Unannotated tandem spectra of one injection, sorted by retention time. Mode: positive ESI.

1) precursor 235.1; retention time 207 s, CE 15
107.0	100
137.0	75
138.9	66
157.0	94
159.0	66
162.0	50
235.0	35
235.1	94

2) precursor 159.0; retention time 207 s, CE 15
63.0	100
79.0	50
87.0	49
90.0	74
97.0	88
130.0	68

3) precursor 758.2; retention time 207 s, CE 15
221.1	30
267.0	18
281.0	100
281.0	29
282.0	30
341.0	23
341.0	21
342.0	20
355.1	24
758.2	22

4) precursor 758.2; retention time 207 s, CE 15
147.1	44
207.0	31
221.1	42
281.0	100
282.0	21
326.9	30
341.0	91
342.0	25
429.1	22
758.2	36

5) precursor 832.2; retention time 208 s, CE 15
147.1	20
221.1	32
267.0	23
281.0	21
281.0	34
327.0	16
355.1	100
356.1	16
357.1	14
444.6	18

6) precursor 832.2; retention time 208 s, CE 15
73.0	20
207.0	32
221.1	77
222.1	16
267.0	20
281.0	46
341.0	20
355.1	100
401.0	13
832.2	36

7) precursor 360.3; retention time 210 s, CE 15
56.1	20
89.2	13
91.1	32
95.4	14
196.9	15
231.2	13
255.8	17
268.3	27
268.3	47
360.3	100

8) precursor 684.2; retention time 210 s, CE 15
147.1	20
207.0	19
221.1	34
267.0	28
341.0	100
342.0	28
355.1	43
429.1	69
430.1	35
684.2	27

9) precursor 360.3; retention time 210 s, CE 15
65.0	8
91.1	19
188.7	7
195.8	7
199.2	8
268.3	19
269.3	26
285.1	6
288.1	15
360.4	100

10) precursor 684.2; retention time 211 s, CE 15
207.0	31
221.1	74
267.0	38
325.0	29
341.0	100
342.0	30
355.1	39
356.1	25
429.1	65
684.2	44

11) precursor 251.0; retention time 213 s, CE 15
122.9	100
138.9	39
151.0	39
169.1	51
223.1	46

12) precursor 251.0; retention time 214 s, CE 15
138.9	100

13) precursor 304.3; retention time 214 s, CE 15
50.7	50
88.3	30
91.1	61
167.7	34
198.1	26
202.1	29
264.5	29
283.1	28
295.8	31
304.3	100

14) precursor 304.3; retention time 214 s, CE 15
124.8	20
171.5	27
212.2	21
214.8	16
255.5	14
255.5	22
268.0	13
269.6	16
282.9	14
304.3	100

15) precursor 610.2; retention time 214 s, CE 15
221.1	55
267.0	46
281.0	22
282.0	18
355.1	100
356.1	20
401.0	37
415.2	17
476.5	17
610.2	21

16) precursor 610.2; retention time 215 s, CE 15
73.0	27
221.1	43
267.0	55
267.0	24
268.0	16
281.0	70
355.1	100
356.1	27
357.1	20
610.2	15

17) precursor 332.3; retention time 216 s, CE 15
58.1	4
91.1	28
92.8	6
129.5	4
139.0	5
195.0	5
240.3	65
241.3	7
261.1	4
332.3	100

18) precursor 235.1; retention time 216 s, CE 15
53.7	22
91.9	60
110.6	34
134.1	26
138.9	17
147.3	25
157.0	43
159.6	17
184.9	30
235.1	100

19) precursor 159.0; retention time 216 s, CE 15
53.5	78
85.0	50
89.0	68
117.0	100
128.4	50
143.1	81
159.0	64

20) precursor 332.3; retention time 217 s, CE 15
91.1	25
115.6	2
138.9	6
159.0	2
165.0	2
220.0	2
240.3	51
241.3	5
241.3	6
332.3	100

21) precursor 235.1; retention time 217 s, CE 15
121.7	83
235.1	100

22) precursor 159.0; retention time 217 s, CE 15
81.1	79
103.4	100
117.0	65
123.0	92
125.4	79
127.0	79

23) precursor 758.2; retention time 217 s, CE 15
147.1	16
207.0	13
221.1	24
267.0	13
281.0	100
282.0	21
327.0	20
341.0	26
355.1	17
758.2	27

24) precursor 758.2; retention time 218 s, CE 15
147.1	22
207.0	14
221.1	20
281.0	100
282.0	25
283.0	12
327.0	16
341.0	37
342.0	11
503.1	18

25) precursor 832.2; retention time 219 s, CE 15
207.0	23
221.1	24
267.0	22
281.0	44
282.0	31
341.0	37
355.1	100
356.1	37
429.1	25
832.2	33

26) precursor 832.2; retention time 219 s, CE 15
147.1	22
221.1	33
267.0	35
281.0	65
341.0	21
355.1	100
356.1	14
357.1	16
429.1	15
832.2	35

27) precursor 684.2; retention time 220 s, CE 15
207.0	20
221.1	43
267.0	20
281.0	27
326.0	21
341.0	100
342.0	20
355.1	42
429.1	39
684.2	21

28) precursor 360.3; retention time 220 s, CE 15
91.1	22
105.1	13
136.4	23
190.0	15
249.4	20
268.3	93
269.3	16
360.3	95
360.4	100
360.4	14

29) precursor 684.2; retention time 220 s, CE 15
147.1	35
207.0	33
221.1	32
341.0	100
342.0	36
343.0	26
355.1	39
429.1	51
430.1	32
684.2	41

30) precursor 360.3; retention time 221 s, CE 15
91.1	14
101.9	7
123.1	8
199.2	9
214.6	6
268.3	28
269.3	11
279.1	7
316.6	7
360.3	100

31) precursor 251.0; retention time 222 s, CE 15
50.2	53
64.7	58
98.6	87
105.8	64
118.1	55
126.7	100
214.0	64
232.0	59
232.4	56
236.6	54

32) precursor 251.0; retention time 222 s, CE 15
55.4	36
68.3	100
101.1	38
139.0	36
157.0	78
193.0	33
197.2	56
197.7	40
238.9	48
249.1	33

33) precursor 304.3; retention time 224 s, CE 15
55.5	58
56.4	76
79.7	55
87.4	74
195.0	58
207.6	55
282.1	56
296.2	88
304.3	79
304.3	100

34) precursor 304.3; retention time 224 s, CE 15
91.1	100
103.9	20
124.8	38
212.2	64
213.2	22
222.0	24
265.0	21
276.7	26
304.3	56
304.3	20

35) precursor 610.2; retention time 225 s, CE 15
59.3	15
147.1	32
221.1	25
222.1	19
267.0	42
281.0	18
281.0	15
298.3	17
355.1	100
356.1	28

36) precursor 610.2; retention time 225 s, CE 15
221.1	20
221.1	62
267.0	62
269.0	25
281.0	52
355.1	100
356.1	36
401.0	17
424.1	25
610.2	17

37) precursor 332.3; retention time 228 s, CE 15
91.1	14
138.9	11
164.2	4
165.0	4
191.8	4
199.9	3
204.0	3
240.3	46
241.3	14
332.3	100

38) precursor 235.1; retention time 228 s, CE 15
81.4	100
120.1	36
131.4	84
138.9	71
156.0	40
158.0	58
160.5	51
217.0	71
235.1	96

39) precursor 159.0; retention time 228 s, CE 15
59.1	100
65.0	86
85.0	55
101.0	70
129.9	43

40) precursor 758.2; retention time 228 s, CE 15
73.0	20
147.1	16
221.1	32
281.0	100
282.0	18
341.0	24
341.0	32
355.1	19
429.1	22
758.2	27

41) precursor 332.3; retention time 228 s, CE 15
91.1	31
123.0	3
138.9	7
157.0	4
165.0	3
221.0	2
240.3	51
240.5	2
241.3	5
332.3	100

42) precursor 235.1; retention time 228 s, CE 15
101.5	40
120.9	62
124.6	32
124.9	66
135.0	60
138.9	40
159.0	66
166.0	40
207.0	100
207.1	32

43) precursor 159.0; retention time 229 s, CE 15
85.0	20
87.0	100
91.0	61
101.0	26
111.0	19
113.0	25
127.3	20
143.0	55

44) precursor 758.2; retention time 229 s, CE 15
147.1	31
207.0	15
221.1	21
281.0	100
283.0	21
327.0	18
341.0	58
342.0	21
503.1	22
758.2	40

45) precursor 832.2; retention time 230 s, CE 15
147.1	17
221.1	40
267.0	39
281.0	65
341.0	30
355.1	100
356.1	18
356.1	18
357.0	15
832.2	31

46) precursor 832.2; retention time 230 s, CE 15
147.1	31
221.1	63
267.0	34
281.0	100
341.0	48
355.1	97
355.1	40
356.1	62
357.1	24
832.2	51

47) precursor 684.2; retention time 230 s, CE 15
147.1	48
207.0	45
221.1	50
341.0	100
341.0	46
342.0	69
343.0	37
355.1	40
429.1	65
684.2	40

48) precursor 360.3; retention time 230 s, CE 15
67.4	9
91.1	33
224.6	6
233.1	7
268.3	49
269.3	19
271.2	14
277.1	26
277.7	7
360.3	100

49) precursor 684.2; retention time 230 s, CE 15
207.0	47
221.1	48
281.0	26
341.0	100
343.0	28
343.0	28
355.1	54
356.1	25
429.1	81
684.2	51

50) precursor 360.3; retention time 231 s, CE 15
91.1	16
92.1	5
94.8	5
268.3	39
268.3	37
277.0	6
279.1	6
281.6	5
336.5	5
360.3	100

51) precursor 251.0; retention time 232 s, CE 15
56.5	75
66.0	74
94.5	53
94.6	68
105.9	71
106.1	57
121.7	44
134.2	60
191.1	47
203.3	100

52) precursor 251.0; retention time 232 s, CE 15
80.7	63
89.0	79
99.2	100
138.9	80
151.6	44
163.4	81
166.9	46
195.1	74
207.2	52
240.5	57

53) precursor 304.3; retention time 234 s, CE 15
56.3	40
60.9	68
61.8	57
70.0	39
161.0	49
212.2	100
269.2	45
289.7	41
300.8	41
304.3	46

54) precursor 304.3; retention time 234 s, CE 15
91.1	33
91.1	16
111.3	17
114.8	20
212.2	45
213.2	22
214.8	14
253.3	20
265.0	25
304.3	100

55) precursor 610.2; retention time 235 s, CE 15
132.2	24
171.4	29
221.1	31
223.1	28
244.1	29
267.0	97
281.0	57
355.1	100
356.1	70
401.0	28

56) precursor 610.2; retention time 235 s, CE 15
147.1	38
221.1	53
267.0	77
268.5	22
281.0	60
283.0	25
327.0	29
355.1	100
357.1	33
610.2	38

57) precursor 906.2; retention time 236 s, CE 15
207.0	30
221.1	51
267.0	32
281.0	60
341.0	100
342.0	39
355.1	84
356.1	30
429.1	74
430.1	24

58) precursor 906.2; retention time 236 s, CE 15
221.1	44
281.0	69
282.0	29
341.0	87
342.0	26
355.1	100
356.1	38
429.1	91
430.1	52
906.2	54

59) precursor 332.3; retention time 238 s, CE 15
87.3	4
91.1	17
103.7	4
138.9	10
240.3	52
241.3	9
247.6	3
261.1	5
314.2	3
332.3	100

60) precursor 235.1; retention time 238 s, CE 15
75.5	83
102.7	26
158.0	27
198.1	29
201.9	42
202.6	100
209.9	39
221.0	39
226.7	55
232.9	51

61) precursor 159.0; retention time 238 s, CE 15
58.3	22
79.6	18
81.8	15
85.0	100
87.0	19
91.9	24
113.0	15
117.0	45
141.0	33

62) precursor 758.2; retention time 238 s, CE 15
147.1	16
221.1	26
267.0	15
281.0	100
282.0	18
341.0	39
355.1	18
429.1	19
503.1	16
758.2	18

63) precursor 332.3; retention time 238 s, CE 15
91.1	14
123.0	2
123.0	3
138.9	4
157.0	4
219.0	2
240.3	49
241.3	12
310.5	2
332.3	100

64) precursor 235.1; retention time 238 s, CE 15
97.1	69
131.0	35
152.1	75
157.0	41
162.1	100
173.0	43
210.2	53
217.0	45

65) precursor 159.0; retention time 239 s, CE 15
67.5	100
87.0	15
114.0	26
117.0	86
129.0	30
131.0	24

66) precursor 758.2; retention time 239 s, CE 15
147.1	31
207.0	21
281.0	100
282.0	24
283.0	22
341.0	49
342.0	22
355.1	31
415.0	23
758.2	31

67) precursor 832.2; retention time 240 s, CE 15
147.1	11
207.0	12
221.1	24
267.0	27
281.0	71
282.0	11
355.1	100
356.1	32
503.1	13
832.2	15

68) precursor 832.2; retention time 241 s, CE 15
221.1	50
222.1	15
267.0	18
267.0	22
281.0	68
341.0	34
355.1	100
356.1	53
415.0	17
832.2	45

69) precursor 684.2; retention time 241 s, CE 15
207.0	24
221.1	52
267.0	24
281.0	25
341.0	100
342.0	49
343.0	28
355.1	39
430.1	32
684.2	24

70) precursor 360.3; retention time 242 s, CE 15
91.1	37
164.9	15
207.1	17
209.0	10
229.8	9
268.3	68
269.3	18
277.0	13
360.3	21
360.3	100

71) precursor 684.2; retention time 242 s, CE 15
207.0	56
221.1	55
267.0	29
341.0	100
342.0	36
343.0	53
355.1	46
429.1	65
430.1	36
684.2	53

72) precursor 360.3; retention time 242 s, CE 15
91.1	27
120.1	10
183.0	7
219.0	8
268.3	23
268.3	38
269.3	14
269.3	13
277.3	11
360.3	100

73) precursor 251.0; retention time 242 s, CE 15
60.9	90
73.1	75
86.9	76
116.9	79
117.5	68
130.0	81
132.5	100
151.8	83
164.0	96
180.0	71

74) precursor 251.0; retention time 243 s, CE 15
87.3	33
117.6	30
125.5	66
135.2	35
139.0	49
157.0	28
165.0	30
190.4	57
191.0	32
223.6	100

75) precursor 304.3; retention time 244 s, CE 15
65.9	59
70.9	28
78.1	26
91.1	39
104.0	29
193.8	26
212.2	32
212.2	33
259.1	42
304.3	100

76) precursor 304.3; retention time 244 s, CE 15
91.1	38
91.2	19
103.8	25
180.9	27
212.2	53
213.2	28
235.0	33
304.3	33
304.3	100
304.3	44

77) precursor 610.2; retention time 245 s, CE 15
221.1	57
258.4	19
267.0	23
267.0	46
268.0	15
281.0	22
335.7	17
355.1	100
356.1	49
491.4	20

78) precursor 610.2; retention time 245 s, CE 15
73.0	20
147.1	42
221.1	49
267.0	78
268.0	21
281.0	70
355.1	100
356.1	34
357.1	22
401.0	20

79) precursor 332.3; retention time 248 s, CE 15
58.1	6
91.1	24
139.0	9
174.0	5
240.3	59
241.3	12
253.2	5
266.6	6
285.7	5
332.3	100

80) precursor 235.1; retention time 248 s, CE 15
62.9	39
120.0	56
122.7	54
138.9	90
172.5	66
188.8	80
209.0	46
218.1	90
227.7	100

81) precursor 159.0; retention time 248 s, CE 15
78.6	98
91.0	38
101.0	47
103.0	52
106.4	47
125.1	100
132.5	48
133.5	43
141.0	55
142.0	36

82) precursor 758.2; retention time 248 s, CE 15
221.1	35
281.0	100
282.0	32
327.0	13
341.0	32
355.1	14
415.0	18
416.0	13
429.1	17
503.1	25

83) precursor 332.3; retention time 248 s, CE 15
91.1	25
138.9	3
157.0	6
165.0	4
219.0	5
230.1	3
240.3	57
241.3	11
260.6	4
332.3	100

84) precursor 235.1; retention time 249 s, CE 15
73.0	10
138.9	12
193.1	25
205.1	24
235.1	100

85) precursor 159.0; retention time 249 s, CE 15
115.0	63
115.0	100
119.0	44
130.0	61

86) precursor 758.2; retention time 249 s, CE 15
147.1	37
221.1	21
281.0	100
282.0	16
283.0	16
341.0	41
355.1	25
415.0	21
429.1	31
758.2	27

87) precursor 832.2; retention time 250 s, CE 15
221.1	26
267.0	18
281.0	34
341.0	25
355.1	100
357.1	23
415.0	26
455.0	14
503.1	15
832.2	34

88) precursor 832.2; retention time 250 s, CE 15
207.0	17
221.1	36
267.0	31
281.0	67
355.1	100
356.1	16
357.1	29
401.0	16
415.0	17
832.2	31

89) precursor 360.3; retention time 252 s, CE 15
73.2	37
81.7	20
91.1	25
180.1	18
268.3	31
269.3	25
282.9	19
284.2	19
340.2	21
360.4	100

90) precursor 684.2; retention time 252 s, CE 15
147.1	21
221.1	43
267.0	23
281.0	27
341.0	100
342.0	30
355.1	25
356.1	18
429.1	54
430.1	22

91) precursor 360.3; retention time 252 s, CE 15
155.2	9
158.0	5
167.4	4
263.0	8
268.3	14
268.3	20
269.3	14
278.0	6
286.3	7
360.3	100

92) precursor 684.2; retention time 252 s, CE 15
73.0	16
147.1	29
207.0	30
221.1	28
341.0	100
342.0	30
355.1	34
429.1	30
429.1	45
430.1	20

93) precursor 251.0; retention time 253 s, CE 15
54.9	74
80.4	69
80.9	73
89.3	74
115.0	71
120.0	87
120.3	76
145.3	100
189.1	94
209.5	81

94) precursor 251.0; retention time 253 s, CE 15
56.6	18
72.3	18
135.0	31
141.1	21
182.3	28
209.1	22
223.3	100
238.1	40
248.3	17
251.1	31

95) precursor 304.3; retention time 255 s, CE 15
55.6	39
61.6	39
96.9	44
146.6	52
158.5	49
199.5	43
212.2	79
224.3	66
270.5	42
304.3	100

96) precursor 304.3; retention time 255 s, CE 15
81.1	10
91.1	16
91.1	10
147.2	10
193.5	18
212.2	83
218.6	14
247.5	10
250.7	13
304.3	100

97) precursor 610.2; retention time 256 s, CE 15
70.9	15
86.0	15
120.8	17
221.1	23
221.1	34
267.0	55
281.0	24
355.1	100
356.1	24
582.5	16

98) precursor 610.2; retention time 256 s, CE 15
73.0	24
221.1	46
251.0	28
267.0	94
269.0	38
281.0	74
355.1	100
356.1	25
356.1	26
401.0	28

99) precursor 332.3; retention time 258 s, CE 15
69.2	4
77.8	3
91.1	20
100.6	3
136.2	3
240.3	53
241.3	10
261.1	3
285.8	4
332.3	100

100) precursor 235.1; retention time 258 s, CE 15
79.0	37
111.2	31
111.5	100
114.6	42
121.1	56
138.9	39
148.0	47
205.0	47
235.0	48
235.1	50

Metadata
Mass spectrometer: Waters SYNAPT G2-S
